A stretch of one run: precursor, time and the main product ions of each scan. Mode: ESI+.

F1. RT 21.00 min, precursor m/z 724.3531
706.3210, 14%; 697.2961, 22%; 696.3041, 56%; 611.2760, 10%; 578.2980, 32%; 577.2870, 100%; 549.3630, 13%; 465.1610, 13%; 464.1951, 35%; 393.1990, 10%

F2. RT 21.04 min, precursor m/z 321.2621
279.2451, 39%; 265.2341, 65%; 251.2511, 34%; 239.1401, 49%; 227.2091, 30%; 225.2331, 75%; 213.2221, 22%; 211.1911, 100%; 199.1460, 24%; 197.1721, 29%

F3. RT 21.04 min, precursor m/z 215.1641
197.1461, 10%; 173.2190, 51%; 159.0961, 100%; 145.0511, 75%; 135.1190, 26%; 131.9541, 9%; 109.1161, 21%; 107.0531, 21%; 105.0060, 23%; 95.1180, 11%

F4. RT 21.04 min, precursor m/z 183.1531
156.1531, 7%; 155.1251, 100%; 154.1461, 1%; 139.1160, 6%; 138.1621, 83%; 127.1531, 11%; 86.1091, 2%; 70.0581, 6%

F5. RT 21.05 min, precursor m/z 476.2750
459.2541, 35%; 458.2180, 100%; 457.2561, 29%; 449.2810, 14%; 433.2530, 9%; 432.2630, 33%; 431.2411, 27%; 430.3071, 76%; 409.2251, 17%; 408.2340, 44%

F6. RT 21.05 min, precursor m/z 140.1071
123.0361, 7%; 122.1521, 90%; 112.0371, 16%; 111.0090, 8%; 110.0420, 6%; 98.0821, 6%; 97.0680, 6%; 95.9840, 10%; 94.9661, 5%; 84.0561, 100%

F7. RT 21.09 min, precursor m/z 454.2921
437.1291, 46%; 436.2350, 100%; 435.2201, 18%; 419.2330, 11%; 408.1060, 34%; 379.3651, 22%; 378.2180, 8%; 355.1251, 9%; 297.1750, 8%; 261.0390, 14%

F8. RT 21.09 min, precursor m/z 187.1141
169.0491, 5%; 160.0760, 13%; 159.1081, 100%; 143.0501, 5%; 142.0771, 6%; 141.1061, 30%; 132.0711, 4%; 131.0281, 41%; 129.0671, 2%; 128.0791, 9%

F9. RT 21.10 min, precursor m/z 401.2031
383.2580, 7%; 374.1230, 6%; 358.2581, 7%; 357.2201, 34%; 339.2151, 13%; 319.0461, 5%; 295.1400, 7%; 294.2010, 16%; 293.2541, 100%; 130.9410, 17%

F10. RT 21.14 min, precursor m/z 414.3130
396.2770, 8%; 340.3181, 20%; 339.3300, 100%; 332.1721, 7%; 322.2540, 8%; 321.2541, 38%; 318.2901, 7%; 304.2540, 9%; 243.2100, 8%; 215.1611, 11%

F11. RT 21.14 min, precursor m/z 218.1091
200.1161, 31%; 191.0481, 25%; 190.0771, 77%; 189.1271, 22%; 175.0601, 15%; 172.1241, 100%; 162.1190, 15%; 161.1701, 16%; 147.1201, 18%; 144.1081, 14%

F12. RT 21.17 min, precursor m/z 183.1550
165.1941, 1%; 156.1601, 6%; 155.1570, 100%; 139.1810, 4%; 127.0931, 12%; 110.0860, 1%; 69.9891, 6%

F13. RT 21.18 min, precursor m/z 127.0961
110.0540, 1%; 100.1330, 2%; 94.8710, 1%; 86.0470, 3%; 83.9800, 1%; 82.0231, 100%; 71.0980, 1%; 70.0241, 31%

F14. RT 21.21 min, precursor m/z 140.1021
122.9991, 3%; 122.0831, 93%; 111.0380, 5%; 110.1391, 10%; 97.9450, 5%; 96.0130, 12%; 95.0961, 12%; 93.0821, 4%; 84.0831, 100%; 56.0171, 3%

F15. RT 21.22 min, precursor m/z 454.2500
437.2631, 55%; 436.2371, 100%; 435.2981, 39%; 411.1431, 15%; 409.1490, 20%; 408.2050, 38%; 407.3761, 23%; 363.8121, 36%; 327.2431, 53%; 261.0540, 21%

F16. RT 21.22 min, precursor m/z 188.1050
170.0301, 67%; 160.0621, 100%; 158.0750, 29%; 142.1131, 90%; 128.0601, 40%; 127.0971, 31%; 115.0310, 43%; 98.0771, 32%; 97.0351, 29%; 58.0761, 48%

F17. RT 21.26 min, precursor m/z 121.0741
92.9961, 100%; 90.9600, 10%; 79.0350, 4%

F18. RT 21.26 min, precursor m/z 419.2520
401.2101, 44%; 335.1851, 54%; 307.1831, 39%; 291.1841, 30%; 289.2001, 33%; 279.1631, 100%; 277.0751, 18%; 261.1471, 25%; 235.1571, 25%; 171.0551, 18%

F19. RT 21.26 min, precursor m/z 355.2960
337.2111, 1%; 312.0760, 2%; 296.1370, 1%; 156.0921, 6%; 155.1581, 100%; 137.1771, 12%; 129.0520, 2%; 128.1661, 5%; 127.1581, 82%; 110.0440, 1%

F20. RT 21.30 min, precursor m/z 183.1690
165.0221, 1%; 156.0891, 6%; 155.1671, 100%; 154.1521, 1%; 139.1421, 6%; 138.1311, 89%; 127.0661, 13%; 126.0881, 2%; 86.1060, 3%; 70.0531, 7%

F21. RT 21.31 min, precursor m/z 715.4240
697.2320, 19%; 687.2900, 16%; 683.8791, 19%; 657.3311, 19%; 483.2350, 20%; 425.2681, 22%; 407.1241, 44%; 349.0951, 50%; 291.2180, 71%; 233.1400, 100%

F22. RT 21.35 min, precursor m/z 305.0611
296.0870, 3%; 295.0871, 25%; 278.0181, 12%; 277.0091, 100%

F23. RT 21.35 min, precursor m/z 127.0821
110.0601, 8%; 109.1121, 7%; 107.9960, 2%; 86.1140, 3%; 82.0641, 100%; 70.0470, 41%

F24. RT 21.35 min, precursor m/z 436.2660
419.1730, 16%; 418.2421, 55%; 390.2701, 4%; 372.1591, 2%; 316.2501, 21%; 315.2160, 100%; 245.1160, 2%; 219.2031, 3%; 191.1241, 7%; 149.0811, 2%

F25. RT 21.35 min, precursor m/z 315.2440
297.2461, 17%; 245.1111, 58%; 231.1701, 30%; 227.0661, 20%; 219.1561, 54%; 199.2151, 17%; 191.0681, 100%; 173.0771, 22%; 149.1161, 39%; 125.0551, 16%

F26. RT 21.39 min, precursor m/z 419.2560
401.2991, 52%; 335.1281, 53%; 317.1811, 20%; 307.1880, 37%; 291.1750, 30%; 289.1711, 40%; 279.1681, 100%; 277.1611, 19%; 261.0921, 31%; 251.0901, 25%

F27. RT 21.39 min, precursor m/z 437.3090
419.2471, 100%; 401.2811, 82%; 337.2491, 35%; 307.1230, 41%; 289.2071, 46%; 279.1741, 53%; 251.1541, 75%; 235.1441, 33%; 225.0871, 26%; 211.0781, 31%

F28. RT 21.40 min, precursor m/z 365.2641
347.2321, 17%; 337.0860, 9%; 321.2421, 12%; 259.1930, 24%; 240.0391, 8%; 239.1911, 100%; 215.2111, 35%; 177.1531, 19%; 171.1981, 14%; 133.1361, 46%

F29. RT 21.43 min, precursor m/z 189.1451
171.0461, 2%; 162.0961, 6%; 161.1271, 100%; 145.1220, 5%; 144.0921, 2%; 143.0471, 26%; 134.0781, 2%; 133.0881, 32%; 117.1101, 12%

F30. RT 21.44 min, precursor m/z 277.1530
259.1701, 20%; 250.1511, 25%; 249.1871, 100%; 248.1491, 32%; 231.2881, 8%; 221.1230, 20%; 172.1180, 7%; 171.1211, 75%; 143.0951, 23%; 133.1270, 27%

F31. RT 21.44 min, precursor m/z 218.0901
200.0231, 27%; 191.0561, 11%; 190.0950, 74%; 189.1401, 13%; 173.0931, 22%; 172.0920, 100%; 162.0610, 11%; 161.0541, 15%; 144.1391, 14%; 136.1771, 11%

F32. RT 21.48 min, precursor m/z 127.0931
109.0541, 2%; 100.0121, 3%; 99.1261, 100%; 98.0070, 6%; 84.0510, 2%; 82.0761, 40%; 70.0170, 15%

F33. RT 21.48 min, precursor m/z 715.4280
679.1350, 24%; 670.3060, 22%; 523.7661, 31%; 465.2870, 31%; 425.3470, 36%; 407.3461, 57%; 367.2600, 31%; 349.1851, 63%; 291.1301, 64%; 233.1491, 100%

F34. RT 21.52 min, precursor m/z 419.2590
401.2650, 41%; 335.1511, 44%; 307.2161, 36%; 291.1761, 34%; 289.1341, 33%; 279.1391, 100%; 277.0611, 29%; 261.1320, 18%; 251.1041, 16%; 235.1021, 18%

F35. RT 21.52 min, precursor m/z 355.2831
337.3641, 2%; 299.0680, 2%; 252.1350, 2%; 229.1950, 2%; 156.0081, 8%; 155.1431, 100%; 144.9270, 3%; 128.0770, 5%; 127.1061, 79%; 109.0631, 12%

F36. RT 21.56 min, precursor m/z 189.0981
171.0851, 2%; 162.0581, 7%; 161.1341, 100%; 145.1270, 5%; 143.1191, 28%; 134.0350, 1%; 133.0891, 32%; 117.1351, 13%

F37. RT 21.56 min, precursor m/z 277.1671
260.0970, 8%; 259.1521, 24%; 250.1601, 24%; 249.1821, 100%; 248.1591, 36%; 231.0900, 13%; 221.1601, 35%; 171.0851, 52%; 143.0361, 17%; 133.0391, 21%

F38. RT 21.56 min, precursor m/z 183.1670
156.1591, 10%; 155.1581, 100%; 154.0961, 2%; 139.0431, 6%; 138.0941, 91%; 127.0611, 13%; 98.0200, 1%; 70.0371, 7%

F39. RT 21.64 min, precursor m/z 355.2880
327.9840, 1%; 311.9820, 3%; 256.1960, 1%; 230.1220, 1%; 156.0960, 16%; 155.1301, 100%; 137.1610, 9%; 128.1370, 4%; 127.1191, 84%; 109.1430, 6%

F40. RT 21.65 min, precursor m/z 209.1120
192.0951, 1%; 191.0661, 13%; 181.1391, 31%; 167.0821, 1%; 132.0191, 6%; 131.0561, 100%; 105.0061, 11%; 103.0341, 7%

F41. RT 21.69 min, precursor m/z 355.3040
283.0991, 1%; 156.0630, 5%; 155.0491, 100%; 145.1220, 2%; 137.1130, 10%; 128.1600, 7%; 127.1141, 74%; 109.1241, 12%

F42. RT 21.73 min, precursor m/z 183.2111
165.0841, 2%; 156.1491, 10%; 155.1720, 100%; 139.1561, 9%; 138.0921, 89%; 127.0601, 14%; 110.1340, 1%; 86.1040, 2%

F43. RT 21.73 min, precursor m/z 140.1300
122.1451, 100%; 121.1411, 4%; 113.0541, 4%; 112.0620, 19%; 110.9650, 4%; 110.1431, 9%; 96.9841, 7%; 96.0621, 13%; 84.0271, 65%; 82.0681, 3%

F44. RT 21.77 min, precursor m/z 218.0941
200.1231, 24%; 191.0861, 13%; 190.0831, 76%; 189.0970, 18%; 173.0951, 22%; 172.1071, 100%; 163.9381, 11%; 162.1201, 26%; 144.1371, 12%; 136.0671, 12%

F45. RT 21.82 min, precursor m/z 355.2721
350.2331, 1%; 347.7561, 1%; 239.2580, 1%; 201.1120, 2%; 156.1431, 11%; 155.1371, 100%; 138.0880, 2%; 128.1470, 6%; 127.1481, 92%; 109.0701, 8%

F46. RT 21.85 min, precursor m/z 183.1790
165.0571, 1%; 156.0761, 9%; 155.1121, 100%; 139.1290, 6%; 138.1631, 84%; 128.1280, 2%; 127.1041, 12%; 86.0991, 2%; 70.0691, 9%

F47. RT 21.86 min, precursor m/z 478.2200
461.1960, 34%; 460.1920, 100%; 449.0981, 4%; 446.7660, 4%; 445.7861, 16%; 354.2040, 12%; 353.2671, 60%; 336.1880, 10%; 335.3091, 42%; 317.1801, 6%

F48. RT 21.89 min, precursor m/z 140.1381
123.0151, 7%; 122.1481, 100%; 112.1381, 22%; 111.0680, 8%; 110.0801, 11%; 97.0031, 7%; 96.0641, 16%; 95.1021, 10%; 84.0791, 94%; 80.9720, 3%

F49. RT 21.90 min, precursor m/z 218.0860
200.1680, 20%; 191.0021, 15%; 190.0691, 52%; 189.0501, 15%; 177.1271, 10%; 173.0931, 13%; 172.0801, 100%; 162.0671, 14%; 161.1791, 15%; 144.1201, 19%

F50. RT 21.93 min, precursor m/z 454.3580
411.3990, 18%; 410.3701, 59%; 368.2200, 17%; 367.2281, 54%; 218.1900, 5%; 201.1181, 5%; 200.1361, 28%; 162.0771, 11%; 145.0991, 8%; 144.1201, 100%

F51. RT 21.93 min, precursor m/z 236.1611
218.1371, 16%; 144.0941, 49%; 131.0781, 100%; 128.9640, 8%; 112.9760, 7%; 105.0390, 24%; 87.0261, 58%; 85.0580, 33%; 82.9290, 7%; 75.0381, 38%

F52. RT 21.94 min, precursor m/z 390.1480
324.0211, 2%; 323.0581, 12%; 306.8451, 1%; 306.0131, 21%; 305.0461, 100%; 277.0601, 2%

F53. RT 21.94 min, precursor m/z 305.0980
296.0670, 4%; 295.0911, 27%; 278.0251, 16%; 277.1021, 100%

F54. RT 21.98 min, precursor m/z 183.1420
156.0831, 6%; 155.1531, 100%; 154.0731, 2%; 139.1251, 4%; 138.1541, 87%; 127.0840, 12%; 126.1051, 1%; 98.0070, 1%; 86.0760, 2%; 70.0591, 8%

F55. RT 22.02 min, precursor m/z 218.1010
200.1201, 23%; 191.0381, 13%; 190.1590, 62%; 189.0991, 19%; 173.0561, 26%; 172.0710, 100%; 164.0361, 14%; 162.1160, 22%; 161.0971, 12%; 144.0831, 16%

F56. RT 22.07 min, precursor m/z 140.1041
123.0320, 5%; 122.0821, 100%; 112.0780, 13%; 111.1110, 9%; 110.0320, 9%; 105.0740, 3%; 97.1200, 8%; 96.1160, 13%; 95.0110, 5%; 84.0031, 95%

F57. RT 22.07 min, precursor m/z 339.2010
322.1500, 14%; 321.2881, 100%; 320.2141, 22%; 311.1600, 10%; 310.1601, 15%; 308.0051, 8%; 295.2191, 20%; 293.1960, 7%; 247.8801, 8%; 227.0441, 18%

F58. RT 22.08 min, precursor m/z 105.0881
95.1990, 3%; 79.0431, 61%; 76.9951, 100%

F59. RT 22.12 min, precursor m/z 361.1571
343.9711, 14%; 343.2321, 36%; 333.1551, 14%; 332.0160, 21%; 330.0641, 15%; 329.1761, 16%; 328.0331, 23%; 318.1391, 19%; 317.2191, 100%; 255.1371, 13%

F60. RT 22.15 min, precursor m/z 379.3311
335.2780, 12%; 291.2251, 7%; 273.1721, 23%; 239.1291, 100%; 229.1571, 44%; 221.1661, 6%; 185.1280, 18%; 177.0790, 15%; 141.1850, 8%; 133.1581, 51%

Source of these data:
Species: Trichophyton erinacei
Mass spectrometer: Orbitrap Fusion
Extract: HP-20 resin, acetone eluate
Medium: Sabouraud dextrose broth
Material: culture broth extract
Strain: IMI 101051
Study: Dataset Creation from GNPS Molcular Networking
